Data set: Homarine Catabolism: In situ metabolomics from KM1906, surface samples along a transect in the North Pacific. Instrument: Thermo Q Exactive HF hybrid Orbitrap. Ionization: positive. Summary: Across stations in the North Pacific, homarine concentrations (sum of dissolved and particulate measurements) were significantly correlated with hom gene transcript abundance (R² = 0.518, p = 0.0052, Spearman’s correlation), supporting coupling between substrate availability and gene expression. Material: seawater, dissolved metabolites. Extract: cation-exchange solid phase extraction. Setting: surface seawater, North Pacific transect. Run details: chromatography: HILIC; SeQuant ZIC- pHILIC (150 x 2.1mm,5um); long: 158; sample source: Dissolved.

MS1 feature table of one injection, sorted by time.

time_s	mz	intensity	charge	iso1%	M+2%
115	384.403	3.9e4	-	-	-
115	248.222	3.6e4	-	-	-
115	256.072	3.5e4	-	-	-
115	215.175	3.5e4	-	-	-
115	174.149	3.3e4	-	-	-
115	235.080	2.8e4	-	-	-
115	124.112	2.8e4	-	-	-
115	312.040	2.7e4	-	-	-
115	204.123	2.6e4	-	-	-
115	339.088	2.2e4	-	-	-
116	369.135	6.3e4	-	-	-
116	158.060	6.1e4	-	-	-
116	121.029	5.8e4	-	-	-
116	150.112	4.6e4	-	-	-
116	199.144	4.6e4	-	-	-
116	193.133	4.3e4	-	-	-
116	168.065	3.1e4	-	-	-
116	111.067	2.6e4	-	-	-
116	267.180	2.6e4	-	-	-
117	125.096	1.1e5	-	-	-
117	283.175	1.0e5	-	-	-
117	116.071	9.9e4	-	-	-
117	229.143	2.9e4	-	-	-
117	262.144	2.5e4	-	-	-
118	229.155	1.1e5	-	-	-
118	192.159	4.2e4	-	-	-
118	84.058	3.3e4	-	-	-
118	284.139	3.1e4	-	-	-
118	117.110	2.8e4	-	-	-
119	209.138	9.0e4	-	-	-
119	292.212	4.5e4	-	-	-
119	213.112	2.7e4	-	-	-
119	191.111	2.1e4	-	-	-
120	225.110	6.4e4	-	-	-
120	138.113	5.9e4	-	-	-
120	193.060	4.6e4	-	-	-
120	224.186	3.6e4	-	-	-
120	150.085	3.6e4	-	-	-
120	107.061	3.0e4	-	-	-
120	177.102	2.6e4	-	-	-
120	110.097	2.3e4	-	-	-
121	145.076	7.2e4	-	-	-
121	222.112	6.6e4	-	-	-
121	131.086	3.6e4	-	-	-
121	127.087	3.2e4	-	-	-
121	279.134	2.9e4	-	-	-
121	221.128	2.4e4	-	-	-
121	304.175	2.0e4	-	-	-
122	149.096	1.2e5	-	-	-
122	220.154	1.0e5	-	-	-
122	85.065	9.3e4	-	-	-
122	195.113	3.0e4	-	-	-
122	198.128	2.1e4	-	-	-
123	207.092	1.1e5	-	-	-
123	296.141	3.9e4	-	-	-
123	301.097	3.3e4	-	-	-
124	286.012	8.0e4	-	-	-
124	490.058	6.8e4	-	-	-
124	196.076	5.8e4	-	-	-
124	286.117	4.6e4	-	-	-
124	173.128	4.1e4	-	-	-
124	106.065	3.9e4	-	-	-
124	453.343	3.6e4	-	-	-
124	276.217	3.6e4	-	-	-
124	155.070	3.3e4	-	-	-
124	278.196	3.1e4	-	-	-
124	243.055	2.9e4	-	-	-
125	208.133	4.5e4	-	-	-
125	185.128	4.5e4	-	-	-
125	291.137	1.1e5	-	-	-
125	435.089	7.2e4	-	-	-
125	196.087	5.9e4	-	-	-
125	452.115	5.4e4	-	-	-
125	257.153	4.0e4	-	-	-
125	312.229	3.6e4	-	-	-
125	84.058	2.9e4	-	-	-
125	214.180	2.3e4	-	-	-
126	211.144	1.1e5	-	-	-
126	520.355	9.6e4	-	-	-
126	181.133	5.7e4	-	-	-
126	275.233	4.6e4	-	-	-
126	183.055	2.9e4	-	-	-
126	262.201	2.1e4	-	-	-
127	212.164	1.2e5	-	-	-
127	451.425	7.0e4	-	-	-
127	183.113	6.0e4	-	-	-
127	86.097	5.7e4	-	-	-
127	466.982	3.7e4	-	-	-
127	72.045	3.7e4	-	-	-
127	265.069	3.6e4	-	-	-
127	114.409	3.5e4	-	-	-
127	329.280	3.3e4	-	-	-
127	359.209	3.2e4	-	-	-
127	274.086	2.9e4	-	-	-
127	289.097	2.4e4	-	-	-
128	240.181	1.1e5	-	-	-
128	268.061	1.0e5	-	-	-
128	274.212	5.1e4	-	-	-
128	240.123	4.2e4	-	-	-
128	98.985	3.7e4	-	-	-
128	286.212	3.2e4	-	-	-
128	66.035	2.5e4	-	-	-
129	134.060	9.4e4	-	-	-
129	244.985	8.3e4	-	-	-
129	364.072	6.5e4	-	-	-
129	158.071	3.7e4	-	-	-
129	232.060	3.5e4	-	-	-
129	237.986	3.2e4	-	-	-
129	234.185	2.8e4	-	-	-
130	160.076	1.1e5	-	-	-
130	343.295	5.8e4	-	-	-
130	211.076	4.5e4	-	-	-
130	358.201	4.1e4	-	-	-
130	134.071	2.9e4	-	-	-
131	206.045	9.3e4	-	-	-
131	136.103	6.2e4	-	-	-
131	113.079	2.8e4	-	-	-
131	475.297	2.3e4	-	-	-
132	166.097	9.4e4	-	-	-
132	181.026	8.5e4	-	-	-
133	181.076	9.8e4	-	-	-
133	347.002	8.6e4	-	-	-
133	251.139	7.8e4	-	-	-
133	129.102	6.1e4	-	-	-
133	140.071	4.8e4	-	-	-
133	259.173	4.6e4	-	-	-
133	254.045	4.4e4	-	-	-
133	244.263	4.0e4	-	-	-
133	253.097	3.3e4	-	-	-
133	236.074	2.9e4	-	-	-
134	169.102	8.1e4	-	-	-
134	150.085	6.0e4	-	-	-
134	238.050	5.8e4	-	-	-
134	277.061	4.0e4	-	-	-
134	129.091	4.0e4	-	-	-
134	113.060	2.8e4	-	-	-
135	215.081	1.2e5	-	-	-
135	198.112	1.2e5	-	-	-
135	157.086	1.2e5	-	-	-
135	249.066	1.1e5	-	-	-
135	203.081	1.1e5	-	-	-
135	182.118	1.0e5	-	-	-
135	196.097	1.0e5	-	-	-
135	139.087	1.0e5	-	-	-
135	217.061	1.0e5	-	-	-
135	220.154	1.0e5	-	-	-
135	263.081	9.6e4	-	-	-
135	208.097	9.4e4	-	-	-
135	209.128	9.3e4	-	-	-
135	245.149	9.3e4	-	-	-
135	264.180	9.0e4	-	-	-
135	197.128	9.0e4	-	-	-
135	184.097	8.5e4	-	-	-
135	181.097	8.5e4	-	-	-
135	261.217	8.2e4	-	-	-
135	240.077	8.1e4	-	-	-
135	243.076	8.1e4	-	-	-
135	178.086	7.9e4	-	-	-
135	195.113	7.7e4	-	-	-
135	192.102	7.4e4	-	-	-
135	191.045	7.3e4	-	-	-
135	181.086	7.3e4	-	-	-
135	291.076	7.2e4	-	-	-
135	137.096	6.9e4	-	-	-
135	170.060	6.8e4	-	-	-
135	164.071	6.6e4	-	-	-
135	173.117	6.6e4	-	-	-
135	221.071	6.5e4	-	-	-
135	218.081	6.4e4	-	-	-
135	256.072	6.3e4	-	-	-
135	169.097	6.2e4	-	-	-
135	127.087	6.2e4	-	-	-
135	167.081	6.1e4	-	-	-
135	149.071	6.1e4	-	-	-
135	225.123	6.0e4	-	-	-
135	192.065	5.9e4	-	-	-
135	244.154	5.7e4	-	-	-
135	191.081	5.4e4	-	-	-
135	257.056	5.3e4	-	-	-
135	292.060	5.0e4	-	-	-
135	249.123	4.9e4	-	-	-
135	256.165	4.6e4	-	-	-
135	215.139	4.5e4	-	-	-
135	128.071	4.4e4	-	-	-
135	229.061	4.1e4	-	-	-
135	218.139	4.1e4	-	-	-
135	133.076	4.1e4	-	-	-
135	141.102	4.0e4	-	-	-
135	183.149	3.9e4	-	-	-
135	229.118	3.7e4	-	-	-
135	304.175	3.6e4	-	-	-
135	68.050	3.2e4	-	-	-
135	204.066	1.1e5	-	-	-
135	215.045	1.1e5	-	-	-
135	202.144	1.0e5	-	-	-
135	261.121	1.0e5	-	-	-
135	169.076	9.8e4	-	-	-
135	241.155	9.7e4	-	-	-
135	206.140	9.3e4	-	-	-
135	94.029	9.3e4	-	-	-
135	211.108	8.4e4	-	-	-
135	204.123	8.2e4	-	-	-
135	248.164	8.1e4	-	-	-
135	212.083	8.1e4	-	-	-
135	199.097	8.0e4	-	-	-
135	82.066	7.9e4	-	-	-
135	315.158	7.3e4	-	-	-
135	280.061	7.3e4	-	-	-
135	149.096	7.2e4	-	-	-
135	210.112	7.2e4	-	-	-
135	216.123	6.4e4	-	-	-
135	230.045	6.4e4	-	-	-
135	242.139	6.2e4	-	-	-
135	93.070	6.2e4	-	-	-
135	182.081	6.1e4	-	-	-
135	166.050	6.0e4	-	-	-
135	172.058	5.8e4	-	-	-
135	212.128	5.7e4	-	-	-
135	223.108	5.7e4	-	-	-
135	187.087	5.6e4	-	-	-
135	317.092	5.5e4	-	-	-
135	346.175	5.5e4	-	-	-
135	237.123	5.3e4	-	-	-
135	84.081	4.0e4	-	-	-
135	193.096	3.9e4	-	-	-
135	105.045	3.2e4	-	-	-
136	173.080	8.5e4	-	-	-
136	315.301	5.9e4	-	-	-
136	173.128	5.1e4	-	-	-
136	138.085	4.7e4	-	-	-
136	141.031	3.7e4	-	-	-
137	240.066	6.3e4	-	-	-
137	164.136	3.9e4	-	-	-
138	230.248	7.5e4	-	-	-
138	133.134	5.6e4	-	-	-
138	136.103	3.8e4	-	-	-
138	134.090	3.5e4	-	-	-
138	282.076	3.0e4	-	-	-
139	186.055	6.5e4	-	-	-
140	99.092	4.0e4	-	-	-
140	250.051	3.4e4	-	-	-
140	147.080	3.1e4	-	-	-
140	117.111	3.0e4	-	-	-
140	218.936	2.8e4	-	-	-
140	358.235	2.8e4	-	-	-
140	157.097	2.6e4	-	-	-
140	136.112	2.4e4	-	-	-
140	75.094	2.1e4	-	-	-
140	213.160	1.9e4	-	-	-
141	192.096	1.0e5	-	-	-
141	286.117	4.9e4	-	-	-
141	132.121	3.8e4	-	-	-
141	193.102	3.0e4	-	-	-
141	212.033	2.7e4	-	-	-
141	243.055	2.7e4	-	-	-
141	382.130	2.2e4	-	-	-
141	156.991	2.2e4	-	-	-
141	99.044	2.1e4	-	-	-
142	111.056	1.0e5	-	-	-
142	141.113	9.7e4	-	-	-
142	170.071	9.0e4	-	-	-
142	176.079	4.1e4	-	-	-
143	62.982	7.4e4	-	-	-
143	88.096	2.8e4	-	-	-
143	184.108	1.8e4	-	-	-
144	215.045	2.9e4	-	-	-
144	71.050	2.7e4	-	-	-
144	227.299	2.3e4	-	-	-
144	213.123	2.2e4	-	-	-
144	288.113	2.2e4	-	-	-
144	193.134	2.0e4	-	-	-
144	157.086	1.9e4	-	-	-
145	175.075	5.1e4	-	-	-
145	329.280	4.2e4	-	-	-
145	278.903	4.0e4	-	-	-
145	144.927	2.7e4	-	-	-
145	249.185	2.4e4	-	-	-
145	251.223	2.2e4	-	-	-
145	86.084	1.7e4	-	-	-
146	315.190	1.0e5	-	-	-
146	148.052	2.6e4	-	-	-
146	121.040	2.0e4	-	-	-
146	226.211	1.7e4	-	-	-
146	162.066	1.6e4	-	-	-
147	144.077	2.6e4	-	-	-
147	101.062	2.6e4	-	-	-
147	191.164	2.2e4	-	-	-
147	196.076	1.6e4	-	-	-
148	187.050	1.1e5	1	14	-
148	191.053	4.7e4	-	-	-
148	357.099	1.9e4	-	-	-
148	297.042	1.8e4	-	-	-
148	360.248	7.3e4	-	-	-
148	235.081	3.5e4	-	-	-
148	184.060	2.9e4	-	-	-
148	111.044	1.8e4	-	-	-
149	72.045	4.7e4	-	-	-
149	353.936	4.6e4	-	-	-
149	213.160	2.1e4	-	-	-
150	116.053	1.8e4	-	-	-
151	149.014	1.9e4	-	-	-
151	355.934	1.9e4	-	-	-
151	79.022	1.6e4	-	-	-
152	158.081	7.6e4	-	-	-
152	164.034	3.7e4	-	-	-
152	73.085	3.5e4	-	-	-
152	304.248	3.1e4	-	-	-
152	95.019	2.2e4	-	-	-
152	399.891	2.2e4	-	-	-
153	135.055	3.5e4	-	-	-
153	221.105	2.5e4	-	-	-
153	169.086	2.2e4	-	-	-
153	243.207	2.0e4	-	-	-
153	213.093	1.7e4	-	-	-
154	163.039	4.2e4	-	-	-
154	203.081	2.2e4	-	-	-
154	129.091	2.1e4	-	-	-
154	356.880	1.7e4	-	-	-
156	233.186	3.4e4	-	-	-
156	168.946	1.9e4	-	-	-
157	162.033	3.2e4	-	-	-
157	124.112	2.3e4	-	-	-
157	185.154	1.9e4	-	-	-
158	124.097	7.4e4	-	-	-
158	382.130	2.6e4	-	-	-
158	120.081	1.8e4	-	-	-
158	230.065	1.7e4	-	-	-
158	170.154	1.6e4	-	-	-
158	208.170	1.6e4	-	-	-
159	112.062	1.2e5	-	-	-
159	400.887	6.5e4	-	-	-
159	91.051	3.1e4	-	-	-
159	106.065	2.4e4	-	-	-
159	100.040	1.8e4	-	-	-
159	191.128	1.7e4	-	-	-
160	123.055	1.1e5	-	-	-
160	85.051	2.4e4	-	-	-
160	158.096	2.3e4	-	-	-
160	338.056	2.2e4	-	-	-
160	73.040	2.2e4	-	-	-
160	115.050	1.9e4	-	-	-
160	104.107	1.9e4	-	-	-
160	159.065	1.7e4	-	-	-
161	84.081	2.9e4	-	-	-
161	109.076	2.7e4	-	-	-
161	339.088	2.3e4	-	-	-
161	182.081	2.0e4	-	-	-
161	181.097	1.9e4	-	-	-
161	552.871	1.9e4	-	-	-
161	126.128	1.8e4	-	-	-
162	84.056	5.4e4	-	-	-
162	420.332	2.1e4	-	-	-
162	194.997	1.9e4	-	-	-
162	137.057	1.7e4	-	-	-
163	313.177	3.4e4	-	-	-
163	227.296	2.1e4	-	-	-
163	322.910	2.0e4	-	-	-
163	388.212	1.9e4	-	-	-
163	148.039	1.8e4	-	-	-
163	101.062	1.7e4	-	-	-
164	148.059	9.4e4	-	-	-
164	216.095	3.2e4	-	-	-
164	137.107	2.7e4	-	-	-
164	289.248	2.3e4	-	-	-
164	196.097	1.8e4	-	-	-
164	204.065	1.6e4	-	-	-
165	102.059	7.7e4	-	-	-
165	219.047	2.3e4	-	-	-
165	360.180	2.1e4	-	-	-
165	101.055	2.1e4	-	-	-
165	314.147	1.8e4	-	-	-
165	209.153	1.7e4	-	-	-
165	356.279	3.2e4	-	-	-
165	137.035	2.7e4	-	-	-
165	202.107	2.5e4	-	-	-
165	190.061	2.1e4	-	-	-
165	330.264	2.0e4	-	-	-
165	173.128	1.7e4	-	-	-
165	136.062	1.6e4	-	-	-
166	139.058	2.9e4	-	-	-
167	148.052	2.2e4	-	-	-
167	174.074	2.0e4	-	-	-
167	261.143	1.8e4	-	-	-
168	97.042	2.8e4	-	-	-
168	357.098	2.2e4	-	-	-
169	155.045	4.4e4	-	-	-
169	146.081	2.1e4	-	-	-
171	125.060	5.8e4	-	-	-
171	173.081	2.1e4	-	-	-
171	167.081	1.8e4	-	-	-
171	114.055	1.6e4	-	-	-
171	87.045	1.6e4	-	-	-
172	157.170	3.2e4	-	-	-
172	114.105	2.6e4	-	-	-
172	179.064	1.9e4	-	-	-
173	141.113	7.8e4	-	-	-
173	126.063	3.6e4	-	-	-
173	208.169	2.1e4	-	-	-
173	304.175	1.8e4	-	-	-
174	340.348	1.9e4	-	-	-
